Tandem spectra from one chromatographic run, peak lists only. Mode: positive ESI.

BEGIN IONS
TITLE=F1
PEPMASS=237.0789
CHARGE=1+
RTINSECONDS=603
57.006 5
104.120 100
105.130 8
121.135 4
127.014 4
131.160 3
135.150 10
151.141 11
157.097 9
159.116 12
166.951 6
172.063 9
175.149 4
179.170 6
181.122 8
193.152 13
195.892 16
219.240 87
END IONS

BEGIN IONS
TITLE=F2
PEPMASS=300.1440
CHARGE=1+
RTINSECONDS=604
102.111 8
161.191 7
167.947 13
199.110 7
229.109 7
236.951 6
239.289 11
240.088 20
241.201 8
242.263 11
243.987 7
245.220 8
258.193 9
271.260 12
272.219 68
276.801 9
282.313 100
283.199 48
END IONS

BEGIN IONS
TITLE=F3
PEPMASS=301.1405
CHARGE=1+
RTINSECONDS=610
106.043 12
163.046 10
170.872 10
173.143 9
177.127 9
197.036 9
209.959 10
213.131 8
223.152 9
240.239 20
241.217 41
245.149 55
255.278 11
269.274 14
273.214 16
282.212 64
283.287 100
284.258 9
END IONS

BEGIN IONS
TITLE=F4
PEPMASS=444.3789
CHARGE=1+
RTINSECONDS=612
176.802 4
185.120 100
270.303 31
271.294 30
311.247 16
324.332 12
341.074 17
342.345 8
354.210 5
356.002 5
357.328 5
359.102 9
386.192 16
386.924 9
407.913 7
412.450 4
426.373 25
427.239 17
END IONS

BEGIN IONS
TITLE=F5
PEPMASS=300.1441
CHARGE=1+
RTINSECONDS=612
106.130 8
113.066 5
114.052 4
146.083 3
168.099 11
185.165 4
197.138 3
200.169 3
211.200 3
240.033 6
241.251 7
242.125 11
257.248 9
258.098 21
264.169 7
271.295 17
282.323 100
283.182 33
END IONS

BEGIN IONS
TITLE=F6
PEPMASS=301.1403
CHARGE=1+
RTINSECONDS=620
160.874 6
167.112 5
203.256 5
215.202 15
227.203 6
240.091 30
240.917 26
242.028 7
243.023 18
245.099 41
255.201 16
257.038 5
265.108 7
271.155 10
272.340 44
273.275 12
283.218 100
284.141 7
END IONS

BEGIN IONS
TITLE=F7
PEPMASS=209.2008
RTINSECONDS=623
139.151 10
148.994 100
152.934 3
167.096 41
190.242 3
191.089 75
END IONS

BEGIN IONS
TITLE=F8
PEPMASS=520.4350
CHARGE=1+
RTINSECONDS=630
221.063 5
226.212 100
244.241 49
264.321 8
277.108 9
280.329 3
321.168 12
326.224 33
446.480 2
460.304 2
462.275 3
464.426 22
490.513 3
501.500 7
502.496 97
503.331 32
END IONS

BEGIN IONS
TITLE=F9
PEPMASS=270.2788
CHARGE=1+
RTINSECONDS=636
102.120 6
169.132 4
173.069 11
184.995 12
196.048 6
197.208 11
199.969 11
210.146 26
211.175 13
217.129 4
228.219 4
229.126 7
234.069 13
235.099 10
241.010 4
243.111 7
252.197 100
253.109 43
END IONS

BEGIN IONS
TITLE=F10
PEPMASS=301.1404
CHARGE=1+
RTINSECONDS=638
163.038 3
204.153 2
213.158 3
240.238 5
241.044 5
242.857 3
245.171 5
268.268 100
269.317 21
283.212 11
END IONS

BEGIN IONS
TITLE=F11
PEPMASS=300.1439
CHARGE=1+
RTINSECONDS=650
110.044 6
143.089 10
186.146 10
187.238 6
225.155 7
240.210 18
241.202 14
242.181 19
258.126 7
258.756 9
268.273 47
270.171 6
272.278 24
276.972 7
279.994 10
282.246 100
283.299 63
291.249 8
END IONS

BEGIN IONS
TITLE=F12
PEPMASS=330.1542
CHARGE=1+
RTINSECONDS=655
145.104 8
186.058 13
258.098 1
330.155 100
END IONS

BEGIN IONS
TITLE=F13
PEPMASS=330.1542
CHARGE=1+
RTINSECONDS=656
145.133 13
152.844 9
186.094 100
187.126 15
232.288 25
254.288 25
258.162 22
268.226 10
270.254 34
271.127 12
272.078 24
286.257 17
287.356 16
289.037 14
298.306 15
312.244 91
313.294 45
316.200 9
END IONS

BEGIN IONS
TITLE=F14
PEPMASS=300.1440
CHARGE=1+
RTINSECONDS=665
106.037 9
139.105 28
154.030 12
156.837 12
168.869 21
186.012 18
226.175 8
229.256 8
233.062 17
240.069 59
243.105 12
255.267 12
258.826 35
264.194 16
268.262 8
272.239 40
282.200 100
283.233 38
END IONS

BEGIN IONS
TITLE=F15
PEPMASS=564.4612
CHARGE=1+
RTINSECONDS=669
265.120 1
270.241 69
270.989 3
288.360 4
321.206 17
545.766 2
546.457 34
547.398 3
564.454 100
END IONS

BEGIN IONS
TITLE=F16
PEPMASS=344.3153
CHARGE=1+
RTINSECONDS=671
74.087 6
116.079 2
134.058 56
270.325 1
284.300 50
288.304 10
312.280 2
326.308 9
327.273 2
344.319 100
END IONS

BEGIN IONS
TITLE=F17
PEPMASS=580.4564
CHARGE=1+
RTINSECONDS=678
219.101 3
265.081 19
270.232 100
271.191 7
301.112 6
302.206 10
319.220 5
321.119 10
495.164 3
506.304 4
522.362 6
524.470 6
543.475 3
544.505 4
561.471 15
562.442 78
563.440 10
571.097 5
END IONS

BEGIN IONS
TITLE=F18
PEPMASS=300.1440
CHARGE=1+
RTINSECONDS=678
102.107 10
168.128 13
183.170 7
199.058 7
200.177 8
240.130 29
242.180 12
244.248 11
254.233 36
255.140 17
256.225 19
256.944 8
259.103 16
262.170 7
264.864 10
270.190 13
282.347 77
283.247 100
END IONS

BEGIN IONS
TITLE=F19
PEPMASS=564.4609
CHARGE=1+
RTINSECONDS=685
270.242 100
321.156 20
545.762 2
546.445 40
547.322 6
END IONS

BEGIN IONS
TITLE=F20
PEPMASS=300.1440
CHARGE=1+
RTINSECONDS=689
99.021 9
129.171 9
176.076 7
177.020 16
179.082 9
200.158 9
215.088 12
218.079 8
237.122 8
240.104 19
241.740 17
245.098 8
254.298 41
257.023 11
269.909 8
272.218 23
282.276 79
283.168 100
END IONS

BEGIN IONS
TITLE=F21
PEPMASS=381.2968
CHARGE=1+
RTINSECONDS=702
95.118 7
119.142 6
195.213 7
209.123 6
241.238 6
251.115 6
253.077 5
282.317 8
283.272 9
297.114 5
320.197 10
321.183 39
322.894 22
339.180 8
344.714 15
348.426 6
362.402 19
363.299 100
END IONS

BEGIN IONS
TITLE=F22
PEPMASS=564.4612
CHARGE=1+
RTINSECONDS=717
270.316 100
271.034 3
321.234 25
382.295 3
546.494 44
END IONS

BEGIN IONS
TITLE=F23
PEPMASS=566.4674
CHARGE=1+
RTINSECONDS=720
270.280 58
271.283 60
272.286 6
321.207 14
322.210 18
323.213 3
547.457 16
548.460 4
564.460 6
566.469 100
END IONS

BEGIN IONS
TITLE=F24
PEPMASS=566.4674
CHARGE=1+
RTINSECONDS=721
289.720 3
322.373 37
323.355 3
546.942 9
547.582 100
548.503 13
END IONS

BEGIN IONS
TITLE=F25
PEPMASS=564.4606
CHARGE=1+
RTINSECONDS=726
270.270 100
321.187 21
546.419 38
END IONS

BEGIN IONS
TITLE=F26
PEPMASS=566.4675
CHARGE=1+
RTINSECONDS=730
270.279 53
271.283 56
272.286 5
321.206 16
322.210 21
323.212 2
382.259 3
383.263 4
547.456 17
548.459 3
566.469 100
END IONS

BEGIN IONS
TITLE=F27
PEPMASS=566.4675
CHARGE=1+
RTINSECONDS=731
270.284 90
271.243 100
272.252 11
321.172 22
322.199 32
323.282 4
382.264 5
383.233 7
547.433 69
548.427 19
END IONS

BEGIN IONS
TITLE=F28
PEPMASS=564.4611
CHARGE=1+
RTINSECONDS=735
265.207 2
270.288 100
271.025 3
321.226 33
382.255 9
546.479 48
END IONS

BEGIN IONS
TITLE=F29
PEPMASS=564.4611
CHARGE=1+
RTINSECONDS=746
265.133 2
270.227 100
270.919 3
321.174 29
382.225 5
508.374 3
546.435 47
END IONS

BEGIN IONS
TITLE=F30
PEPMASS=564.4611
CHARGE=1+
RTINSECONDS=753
270.292 92
321.199 27
382.279 4
546.457 39
564.464 100
END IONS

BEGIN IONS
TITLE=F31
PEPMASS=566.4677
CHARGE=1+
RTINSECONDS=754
270.279 49
271.283 52
272.286 5
321.206 16
322.210 21
323.212 3
382.259 2
383.263 4
547.456 15
548.459 3
566.469 100
END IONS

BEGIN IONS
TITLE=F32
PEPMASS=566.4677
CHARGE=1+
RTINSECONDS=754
271.318 100
272.308 6
321.265 25
322.240 32
323.238 3
382.284 3
383.263 5
481.397 3
547.465 78
548.450 12
END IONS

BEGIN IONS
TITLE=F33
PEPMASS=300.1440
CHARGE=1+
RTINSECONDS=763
90.002 11
108.951 9
113.972 17
144.158 9
168.139 10
198.203 19
199.105 35
224.234 11
226.201 19
239.988 53
240.986 44
242.097 25
255.243 27
257.114 13
259.124 31
274.955 9
275.807 8
283.221 100
END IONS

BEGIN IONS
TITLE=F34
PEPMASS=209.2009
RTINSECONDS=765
139.108 12
148.997 100
152.192 2
166.971 54
182.226 16
191.018 88
END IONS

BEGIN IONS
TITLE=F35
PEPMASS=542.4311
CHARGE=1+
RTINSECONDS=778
115.075 2
169.086 5
170.089 2
197.081 10
198.084 5
270.279 81
271.282 100
272.286 13
288.290 3
289.293 3
297.170 10
298.173 11
523.420 3
542.431 78
END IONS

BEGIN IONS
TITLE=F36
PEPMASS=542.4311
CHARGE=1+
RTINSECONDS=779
271.242 100
272.165 7
289.268 2
297.141 6
298.140 7
523.428 3
END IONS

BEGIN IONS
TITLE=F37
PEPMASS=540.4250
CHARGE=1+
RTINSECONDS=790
270.261 100
297.141 11
522.324 3
END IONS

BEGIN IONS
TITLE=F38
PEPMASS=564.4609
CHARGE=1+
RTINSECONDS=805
270.274 33
507.800 7
508.424 100
509.131 2
546.471 7
END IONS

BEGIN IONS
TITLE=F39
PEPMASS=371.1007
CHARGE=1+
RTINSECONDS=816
149.045 7
266.999 100
268.978 4
281.051 12
285.009 92
299.061 6
339.039 4
355.070 97
END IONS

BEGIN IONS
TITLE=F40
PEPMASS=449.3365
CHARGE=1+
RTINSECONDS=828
141.058 61
177.068 17
289.344 15
290.197 21
291.297 40
298.368 41
309.222 13
371.257 18
385.398 14
389.068 20
393.238 41
405.238 16
407.325 22
413.124 25
417.461 50
431.163 100
432.071 27
449.342 89
END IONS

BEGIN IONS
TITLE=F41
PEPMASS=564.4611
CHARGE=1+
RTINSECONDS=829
221.124 3
265.145 8
270.251 100
270.922 4
288.298 2
508.410 23
546.440 15
564.466 36
END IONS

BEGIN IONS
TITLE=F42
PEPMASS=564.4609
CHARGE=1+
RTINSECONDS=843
237.168 3
265.143 8
270.258 94
271.032 2
288.263 3
507.448 13
508.378 100
536.447 5
546.446 20
END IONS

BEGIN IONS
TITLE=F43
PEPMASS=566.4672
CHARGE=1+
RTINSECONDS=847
237.205 2
265.225 6
266.218 5
270.331 63
271.268 69
272.258 6
508.603 34
509.408 100
510.311 19
537.455 5
547.413 24
548.477 5
END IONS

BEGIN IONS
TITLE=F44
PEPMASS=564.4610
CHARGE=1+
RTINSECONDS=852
221.083 2
237.186 3
265.127 9
270.255 100
288.303 2
507.445 13
508.382 89
509.072 2
536.443 5
546.399 23
END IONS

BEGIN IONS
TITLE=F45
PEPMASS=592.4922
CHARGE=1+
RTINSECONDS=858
298.686 100
321.346 20
322.316 2
574.533 33
575.399 9
END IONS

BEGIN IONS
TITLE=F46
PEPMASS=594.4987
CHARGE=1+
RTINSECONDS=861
221.118 2
298.311 59
299.314 67
300.317 7
321.206 16
322.210 19
323.213 2
575.487 16
576.491 4
592.493 13
594.500 100
END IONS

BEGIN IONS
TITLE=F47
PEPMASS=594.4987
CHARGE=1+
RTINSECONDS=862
300.352 13
321.307 25
322.283 30
575.561 100
576.543 18
END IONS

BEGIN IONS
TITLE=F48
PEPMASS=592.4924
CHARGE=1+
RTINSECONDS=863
298.323 100
299.286 4
321.183 17
574.521 35
575.474 4
END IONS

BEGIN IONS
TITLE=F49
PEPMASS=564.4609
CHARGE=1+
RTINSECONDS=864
221.103 3
265.111 13
270.234 100
321.150 2
507.366 3
508.373 33
546.402 19
END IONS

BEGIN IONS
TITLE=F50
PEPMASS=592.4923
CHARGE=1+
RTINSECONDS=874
265.125 2
298.274 100
299.278 4
321.210 29
382.348 8
574.472 45
575.456 5
END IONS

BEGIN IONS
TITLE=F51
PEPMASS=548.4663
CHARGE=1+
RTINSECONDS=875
270.310 100
305.138 8
492.380 9
530.397 2
END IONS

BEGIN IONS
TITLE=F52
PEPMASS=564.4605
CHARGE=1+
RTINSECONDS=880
221.266 3
288.337 3
338.203 2
382.283 2
450.336 3
507.692 23
508.406 100
509.226 6
536.468 7
546.456 38
547.412 3
564.454 74
END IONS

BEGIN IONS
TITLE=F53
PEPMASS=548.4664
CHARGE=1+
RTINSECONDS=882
219.144 19
270.260 100
305.157 9
492.344 10
530.341 3
END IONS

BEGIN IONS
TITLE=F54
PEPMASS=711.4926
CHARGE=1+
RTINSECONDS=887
119.085 49
120.088 3
129.054 3
146.981 3
184.073 100
185.078 2
385.297 2
528.470 5
END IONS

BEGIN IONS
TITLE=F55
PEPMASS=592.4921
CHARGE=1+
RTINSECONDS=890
298.302 100
299.281 3
321.203 27
382.202 4
574.464 40
575.452 3
END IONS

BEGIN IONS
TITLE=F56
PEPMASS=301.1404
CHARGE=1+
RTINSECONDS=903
99.088 13
163.046 17
171.002 32
189.190 20
201.102 23
217.113 22
240.272 81
241.281 17
243.026 27
245.082 100
254.120 15
255.192 36
272.312 46
273.285 30
280.174 25
282.267 39
283.169 58
284.279 23
END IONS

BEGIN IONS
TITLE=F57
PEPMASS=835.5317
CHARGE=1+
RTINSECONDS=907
96.959 9
112.041 8
126.944 9
146.982 30
167.863 8
174.142 8
184.073 100
184.191 9
220.063 9
224.097 9
230.190 11
236.030 22
370.156 9
404.767 12
567.438 60
611.820 9
691.426 21
823.828 8
END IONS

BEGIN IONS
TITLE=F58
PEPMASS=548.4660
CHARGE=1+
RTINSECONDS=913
219.165 28
270.270 100
270.960 2
305.134 13
492.402 9
END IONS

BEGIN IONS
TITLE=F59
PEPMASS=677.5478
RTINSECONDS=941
125.000 2
184.073 100
185.077 27
186.077 12
END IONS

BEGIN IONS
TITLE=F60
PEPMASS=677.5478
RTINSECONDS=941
184.062 100
184.993 21
186.025 3
658.520 11
659.517 4
END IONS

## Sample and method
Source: Homo sapiens
Run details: material: plasma; method: LC-MS positive mode, Orbitrap Velos, CSH column; extract: modified Folch chloroform/methanol
Data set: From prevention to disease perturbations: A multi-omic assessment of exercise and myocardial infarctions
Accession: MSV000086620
